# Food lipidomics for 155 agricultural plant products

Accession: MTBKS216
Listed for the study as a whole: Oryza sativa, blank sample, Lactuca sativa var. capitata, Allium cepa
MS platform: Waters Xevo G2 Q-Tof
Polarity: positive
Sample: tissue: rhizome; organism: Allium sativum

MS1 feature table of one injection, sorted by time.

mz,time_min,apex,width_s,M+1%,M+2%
882.6267,7.84,3.0e2,5,-,-
716.5065,7.85,4.3e2,5,-,-
209.0848,7.85,3.2e2,5,-,-
960.8108,7.86,4.5e2,20,-,-
749.6089,7.86,2.9e2,3,-,-
999.8234,7.86,2.9e2,7,-,-
782.5775,7.86,2.9e2,15,-,-
171.1504,7.87,7.1e2,17,-,-
768.6724,7.87,6.6e2,4,-,-
856.5220,7.87,4.0e2,4,-,-
847.7480,7.88,4.1e2,8,-,-
450.3483,7.88,2.6e2,3,-,-
199.1653,7.88,2.5e2,10,-,-
338.3404,7.88,2.3e2,9,-,-
768.7044,7.89,6.9e2,16,-,-
806.7238,7.89,4.7e2,6,-,-
909.7809,7.89,4.4e2,10,-,-
147.9357,7.89,4.2e2,2,-,-
768.7196,7.90,8.4e2,10,-,-
892.6984,7.90,7.0e2,8,69,-
916.7897,7.90,3.3e2,4,-,-
575.5047,7.92,4.1e2,15,-,-
183.1519,7.92,3.2e2,14,-,-
958.7940,7.94,6.6e2,12,50,-
870.9621,7.94,6.5e2,10,-,-
984.8223,7.94,4.9e2,10,-,-
1015.8673,7.94,4.6e2,10,-,-
854.7220,7.94,3.7e2,8,-,-
853.7461,7.94,3.6e2,8,-,-
285.2245,7.94,2.4e2,12,-,-
954.7967,7.98,5.5e2,11,-,-
985.8115,7.98,2.8e2,12,-,-
982.7937,7.98,2.6e2,7,-,-
975.8139,8.01,7.7e2,8,-,-
918.6953,8.01,7.4e2,9,-,-
147.9328,8.01,6.8e2,30,-,-
897.9155,8.01,5.5e2,11,-,-
794.7220,8.01,4.8e2,11,-,-
998.8440,8.01,3.8e2,9,-,-
691.5047,8.01,2.6e2,12,-,-
190.9555,8.04,4.7e2,18,-,-
927.7411,8.04,3.5e2,13,-,-
863.7088,8.06,8.6e2,7,56,-
974.8264,8.06,8.5e2,7,-,-
658.6097,8.06,5.2e2,5,-,-
183.1462,8.06,4.1e2,23,-,-
954.7858,8.06,2.6e2,13,-,-
170.1263,8.07,7.4e2,12,-,-
149.9321,8.07,6.4e2,27,-,-
904.7800,8.07,2.6e2,13,-,-
1130.2999,8.07,2.6e2,4,-,-
976.8597,8.09,6.7e2,12,-,-
964.7855,8.09,5.5e2,7,-,-
139.1233,8.09,4.1e2,13,-,-
977.8458,8.11,2.5e2,7,-,-
137.1084,8.11,2.4e2,11,-,-
867.6821,8.12,5.5e2,4,-,-
427.3832,8.12,4.2e2,4,-,-
808.7312,8.14,8.6e2,14,-,-
918.8089,8.14,7.2e2,9,-,-
810.7527,8.14,4.6e2,9,-,-
207.1591,8.14,4.3e2,8,-,-
950.8184,8.14,3.9e2,5,-,-
808.7547,8.16,4.0e2,10,-,-
953.8263,8.16,3.0e2,4,-,-
690.5039,8.18,5.6e2,24,-,-
861.7402,8.18,4.4e2,9,-,-
951.7976,8.18,3.9e2,11,-,-
1001.8586,8.18,2.6e2,18,-,-
991.8690,8.20,5.3e2,8,-,-
809.7409,8.20,4.8e2,12,-,-
951.7834,8.20,3.0e2,18,-,-
952.8128,8.23,8.4e2,7,-,-
974.8476,8.23,6.4e2,12,35,-
951.8234,8.23,5.8e2,9,-,-
575.5089,8.23,5.6e2,10,-,-
873.2299,8.23,4.0e2,5,-,-
948.7936,8.23,3.0e2,14,-,-
151.1268,8.23,2.8e2,10,-,-
904.8114,8.23,2.7e2,6,-,-
957.8195,8.26,5.2e2,9,-,-
188.9583,8.26,4.7e2,13,-,-
953.7995,8.26,3.3e2,22,-,-
972.8444,8.26,3.0e2,14,-,-
301.2179,8.26,2.5e2,14,-,-
155.1191,8.26,2.5e2,17,-,-
714.5244,8.26,2.3e2,9,-,-
151.1218,8.29,5.0e2,16,-,-
758.5661,8.29,3.4e2,20,-,-
870.7632,8.29,3.1e2,13,-,-
977.8306,8.29,2.3e2,9,-,-
169.1311,8.32,7.1e2,10,-,-
1028.8946,8.32,6.1e2,9,-,-
970.8303,8.32,6.0e2,15,-,-
972.8170,8.32,5.9e2,11,-,-
920.7070,8.32,5.8e2,9,-,-
882.7418,8.32,3.4e2,9,-,-
973.8439,8.33,2.8e2,6,-,-
142.1240,8.33,2.7e2,9,-,-
865.7229,8.35,6.5e2,6,-,-
863.7775,8.35,6.3e2,7,-,-
903.8280,8.35,6.0e2,9,-,-
392.2888,8.35,3.1e2,33,-,-
183.1515,8.38,4.8e2,23,-,-
931.8054,8.38,3.5e2,14,-,-
207.1636,8.38,3.4e2,6,-,-
919.7326,8.38,3.2e2,6,-,-
952.8412,8.39,7.9e2,6,51,-
128.1080,8.39,3.6e2,23,-,-
1002.8910,8.41,7.2e2,9,-,-
167.0370,8.41,2.7e2,16,-,-
279.1578,8.41,2.3e2,10,-,-
170.1289,8.43,8.3e2,35,-,-
149.0240,8.43,4.7e2,21,-,-
1017.8892,8.43,2.7e2,11,-,-
893.7321,8.44,2.7e2,11,-,-
922.7958,8.45,9.1e2,8,40,-
906.8165,8.45,5.7e2,8,-,-
576.5156,8.47,8.6e2,5,-,-
155.1168,8.47,3.1e2,29,-,-
796.7345,8.47,2.9e2,6,-,-
951.8409,8.50,5.9e2,8,-,-
190.9599,8.50,5.5e2,8,-,-
932.8098,8.50,4.6e2,12,54,-
690.5092,8.50,4.6e2,10,-,-
551.5103,8.50,4.0e2,6,-,-
923.8317,8.50,3.4e2,11,-,-
873.7850,8.53,6.4e2,7,-,-
1006.8914,8.53,5.0e2,7,-,-
980.9023,8.53,4.0e2,8,-,-
783.5762,8.53,3.3e2,13,-,-
898.7520,8.53,3.3e2,9,-,-
958.8589,8.53,3.2e2,11,-,-
965.6704,8.53,2.5e2,10,-,-
149.9284,8.56,6.4e2,13,-,-
147.9303,8.56,5.8e2,11,-,-
151.1232,8.56,4.2e2,12,-,-
171.1520,8.56,2.7e2,6,-,-
811.7547,8.58,4.9e2,9,-,-
139.1271,8.58,2.7e2,17,-,-
962.8500,8.60,6.8e2,13,-,-
139.1219,8.60,2.8e2,20,-,-
188.9592,8.62,5.0e2,11,-,-
183.1485,8.62,4.7e2,13,-,-
427.3780,8.62,3.9e2,15,-,-
992.8798,8.62,3.6e2,4,-,-
279.1618,8.63,3.8e2,13,-,-
989.8726,8.63,2.6e2,6,-,-
690.5155,8.65,5.4e2,6,-,-
301.2151,8.65,4.9e2,15,-,-
939.8281,8.65,3.9e2,5,-,-
958.8370,8.65,3.8e2,5,-,-
167.0360,8.65,3.6e2,5,-,-
956.8850,8.66,4.6e2,3,-,-
1030.9034,8.67,8.3e2,7,91,26
714.5109,8.67,4.5e2,3,-,-
988.8599,8.67,3.9e2,10,-,-
945.8664,8.67,3.6e2,4,-,-
199.1744,8.67,3.6e2,3,-,-
989.8413,8.67,2.7e2,10,-,-
907.7561,8.68,4.8e2,4,-,-
975.8597,8.68,3.0e2,7,-,-
956.8487,8.69,8.6e2,4,-,-
1002.8609,8.69,3.8e2,8,-,-
954.8427,8.71,6.7e2,7,72,-
149.0197,8.71,5.8e2,4,-,-
931.7674,8.71,5.8e2,5,-,-
1042.9060,8.71,5.3e2,5,-,-
996.8560,8.71,4.5e2,7,-,-
155.1231,8.71,2.6e2,5,-,-
896.7585,8.71,2.4e2,8,-,-
125.1088,8.71,2.4e2,5,-,-
933.8228,8.72,7.4e2,5,31,-
932.7745,8.72,5.6e2,5,-,-
998.8746,8.72,3.0e2,6,-,-
863.6796,8.72,2.7e2,4,-,-
982.8436,8.72,2.6e2,3,-,-
933.8387,8.74,6.4e2,7,-,-
936.8349,8.74,2.7e2,5,-,-
1000.8650,8.75,4.3e2,2,-,-
758.5716,8.75,3.0e2,11,-,-
704.6212,8.76,3.4e2,6,-,-
932.8275,8.77,8.8e2,6,-,-
866.7931,8.77,6.1e2,3,-,-
993.8657,8.77,5.4e2,4,-,-
183.1478,8.77,4.8e2,8,-,-
409.3860,8.77,4.7e2,5,-,-
128.1101,8.77,4.0e2,3,-,-
970.8370,8.77,3.9e2,4,-,-
938.8101,8.77,3.5e2,4,-,-
866.8092,8.77,6.8e2,5,-,-
338.3427,8.77,3.2e2,2,-,-
905.7453,8.77,2.8e2,2,-,-
829.7251,8.77,2.3e2,4,-,-
142.1250,8.78,4.5e2,3,-,-
427.3921,8.78,4.2e2,2,-,-
149.9336,8.78,4.1e2,4,-,-
894.7524,8.78,2.9e2,3,-,-
147.9316,8.78,6.9e2,2,-,-
955.8415,8.78,4.3e2,11,-,-
129.1044,8.78,2.9e2,5,-,-
156.1396,8.78,2.6e2,4,-,-
714.5112,8.78,2.5e2,4,-,-
219.1724,8.78,2.4e2,4,-,-
167.0395,8.79,3.3e2,4,-,-
848.7492,8.79,3.3e2,4,-,-
199.1690,8.79,3.1e2,10,-,-
155.1194,8.79,3.0e2,6,-,-
993.8837,8.79,2.6e2,3,-,-
932.7680,8.80,4.3e2,7,-,-
705.6309,8.80,3.2e2,5,-,-
1006.8756,8.80,2.4e2,4,-,-
980.8799,8.81,6.8e2,6,-,-
895.8436,8.81,3.3e2,3,-,-
954.8770,8.81,3.3e2,9,-,-
907.8284,8.81,3.0e2,4,-,-
954.8410,8.82,7.7e2,6,-,-
880.8131,8.82,6.3e2,6,-,-
924.8266,8.82,4.1e2,7,-,-
996.8661,8.82,3.9e2,12,-,-
301.2113,8.82,2.3e2,7,-,-
981.8826,8.84,4.8e2,6,64,-
933.7997,8.84,2.9e2,4,-,-
857.7463,8.84,4.9e2,5,-,-
758.5632,8.84,3.8e2,3,37,-
916.7902,8.84,3.8e2,2,-,-
921.7721,8.84,2.7e2,6,-,-
931.8382,8.84,2.4e2,5,-,-
171.1464,8.87,8.0e2,4,-,-
906.8396,8.87,6.6e2,11,-,-
190.9601,8.87,5.2e2,5,-,-
128.1074,8.87,4.3e2,7,-,-
188.9592,8.87,3.5e2,9,-,-
1030.8936,8.87,3.1e2,5,-,-
158.1561,8.87,2.6e2,8,-,-
1216.3655,8.89,2.6e2,4,-,-
848.7856,8.89,2.4e2,5,-,-
958.8464,8.90,3.8e2,5,-,-
942.8605,8.91,9.1e2,5,-,-
950.8342,8.91,4.3e2,6,-,-
960.8581,8.91,3.7e2,6,46,-
941.8512,8.91,2.8e2,6,-,-
985.8732,8.91,2.3e2,6,-,-
919.7567,8.92,5.4e2,3,-,-
301.2153,8.92,4.1e2,9,-,-
1006.8778,8.92,3.6e2,7,-,-
978.8461,8.92,3.6e2,7,-,-
898.7169,8.92,2.7e2,4,-,-
950.8500,8.93,3.6e2,7,84,-
944.8073,8.93,2.8e2,5,-,-
896.7513,8.93,2.3e2,6,-,-
1006.9044,8.94,6.1e2,5,-,-
933.8495,8.94,5.4e2,4,-,-
948.8373,8.94,4.5e2,5,-,-
1007.9339,8.94,3.2e2,4,60,-
994.8554,8.94,8.7e2,3,-,-
943.8302,8.94,8.6e2,6,-,-
897.7267,8.94,6.0e2,4,88,-
906.8172,8.94,5.0e2,11,-,-
964.8500,8.94,3.8e2,12,67,-
839.7652,8.94,3.1e2,9,-,-
279.1577,8.94,3.0e2,8,-,-
897.7399,8.95,6.7e2,11,80,-
824.7515,8.95,3.6e2,5,-,-
992.8629,8.96,8.0e2,2,-,-
993.8940,8.96,7.4e2,8,-,-
932.8595,8.96,5.8e2,6,-,-
973.8580,8.96,4.1e2,5,-,-
930.8592,8.98,7.1e2,3,-,-
891.8459,8.98,4.5e2,5,-,-
1032.9148,8.98,2.6e2,8,-,-
1018.9079,8.99,6.5e2,4,-,-
959.8524,8.99,5.0e2,3,-,-
880.8255,8.99,2.8e2,6,-,-
188.9554,8.99,2.4e2,5,-,-
1018.8905,9.01,5.6e2,7,-,-
839.7879,9.01,4.8e2,5,-,-
199.1722,9.01,2.4e2,7,-,-
970.8120,9.02,4.5e2,6,-,-
142.1238,9.02,2.3e2,19,-,-
907.7675,9.03,8.5e2,6,-,-
395.3663,9.03,7.4e2,7,-,-
933.7791,9.04,3.7e2,4,-,-
1020.8874,9.04,3.6e2,6,-,-
850.7912,9.04,3.2e2,10,-,-
714.5108,9.05,3.5e2,4,-,-
170.1290,9.06,7.6e2,3,-,-
398.3842,9.06,7.0e2,2,-,-
427.3726,9.06,4.7e2,1,-,-
734.6714,9.06,6.3e2,5,-,-
852.7957,9.06,6.0e2,2,-,-
796.7342,9.06,2.4e2,3,-,-
149.0235,9.07,6.2e2,24,-,-
694.6337,9.07,5.8e2,2,-,-
748.6835,9.07,5.6e2,2,-,-
428.3794,9.07,4.9e2,2,-,-
392.2895,9.07,4.5e2,2,-,-
151.1219,9.07,4.2e2,3,-,-
758.5609,9.07,4.2e2,2,-,-
1056.9176,9.07,3.1e2,4,53,-
907.8444,9.07,2.8e2,2,-,-
191.1769,9.07,2.4e2,3,-,-
966.8334,9.07,5.2e2,3,-,-
907.7843,9.07,3.9e2,4,-,-
720.6751,9.07,2.5e2,2,-,-
147.9327,9.07,8.4e2,3,-,-
190.9578,9.07,7.4e2,2,-,-
838.7765,9.07,6.2e2,8,31,-
369.3484,9.07,5.6e2,3,-,-
427.3793,9.07,5.3e2,1,-,-
946.7930,9.07,4.4e2,3,-,-
396.3696,9.07,4.0e2,2,-,-
872.7849,9.07,3.2e2,3,-,-
338.3431,9.08,4.0e2,4,-,-
797.5125,9.08,2.6e2,5,-,-
188.9605,9.08,8.0e2,3,-,-
183.1501,9.08,5.4e2,3,-,-
690.5106,9.08,3.3e2,5,-,-
748.6938,9.09,6.8e2,5,-,-
906.8094,9.09,5.7e2,2,-,-
259.1934,9.09,2.8e2,2,-,-
128.1084,9.09,2.7e2,8,-,-
667.6042,9.09,2.4e2,3,-,-
1044.8964,9.10,6.3e2,3,-,-
943.8681,9.10,4.4e2,5,-,-
918.8146,9.11,3.6e2,6,-,-
973.8918,9.11,3.2e2,5,-,-
1058.9311,9.11,5.0e2,4,-,-
973.8502,9.12,5.0e2,5,-,-
985.8809,9.12,3.4e2,6,-,-
1002.8853,9.12,3.2e2,5,-,-
950.7565,9.12,2.9e2,6,-,-
972.8916,9.14,9.1e2,4,-,-
137.1086,9.14,2.9e2,4,-,-
996.8801,9.15,9.2e2,6,-,-
959.8145,9.15,3.7e2,4,-,-
935.8052,9.15,3.1e2,5,-,-
949.7792,9.15,2.7e2,6,-,-
1017.8891,9.15,2.6e2,6,-,-
158.1581,9.15,2.5e2,3,-,-
949.7548,9.16,5.1e2,4,-,-
392.2884,9.16,3.4e2,4,-,-
151.1178,9.16,3.0e2,6,-,-
111.0925,9.16,2.5e2,7,-,-
995.8734,9.18,7.9e2,7,-,-
904.8428,9.19,4.9e2,3,-,-
167.0342,9.19,3.9e2,6,-,-
170.1250,9.20,8.5e2,3,-,-
872.7752,9.20,3.5e2,4,-,-
714.4967,9.20,2.9e2,9,-,-
957.8477,9.20,9.3e2,4,65,-
149.0257,9.20,5.3e2,3,-,-
972.8640,9.20,4.0e2,4,-,-
392.2962,9.20,3.0e2,2,-,-
151.1258,9.20,8.4e2,2,-,-
690.5057,9.20,5.4e2,2,-,-
207.1574,9.20,3.4e2,4,-,-
301.2159,9.20,3.3e2,3,-,-
960.8568,9.21,5.7e2,3,-,-
706.6536,9.21,5.6e2,1,-,-
1020.9084,9.21,4.4e2,1,-,-
893.8169,9.21,2.4e2,4,-,-
971.8832,9.21,7.2e2,1,-,-
972.8534,9.21,5.9e2,2,-,-
720.6497,9.21,4.6e2,3,44,-
942.8340,9.21,4.1e2,2,-,-
878.8348,9.21,2.8e2,3,-,-
384.3754,9.22,5.1e2,2,-,-
852.8232,9.22,3.8e2,2,-,-
980.8724,9.22,3.8e2,2,-,-
959.8883,9.22,3.6e2,2,-,-
409.3711,9.22,3.0e2,2,-,-
967.8385,9.22,2.4e2,2,-,-
921.7719,9.22,2.4e2,3,-,-
931.8558,9.22,5.5e2,2,-,-
896.7684,9.22,3.1e2,2,-,-
904.8199,9.22,2.9e2,3,-,-
707.6496,9.23,4.0e2,2,-,-
155.1216,9.23,4.0e2,3,-,-
251.1231,9.23,2.3e2,3,-,-
171.1449,9.23,5.8e2,5,-,-
1291.3925,9.23,5.2e2,1,-,-
967.8551,9.23,4.0e2,3,-,-
695.6425,9.23,2.7e2,3,-,-
338.3349,9.23,2.6e2,3,-,-
682.6272,9.23,4.7e2,2,-,-
1291.4303,9.23,4.1e2,2,-,-
139.0480,9.23,2.4e2,2,-,-
853.8141,9.24,3.8e2,2,-,-
301.2087,9.24,3.4e2,2,-,-
423.4051,9.24,3.0e2,2,-,-
207.1533,9.24,2.9e2,2,-,-
156.1396,9.24,2.7e2,5,-,-
920.8673,9.24,2.5e2,1,-,-
708.6691,9.24,2.4e2,2,58,-
149.0228,9.24,8.1e2,3,-,-
723.6749,9.25,6.9e2,2,-,-
392.2900,9.25,3.6e2,1,-,-
959.8420,9.25,3.4e2,2,-,-
142.1243,9.25,2.8e2,3,-,-
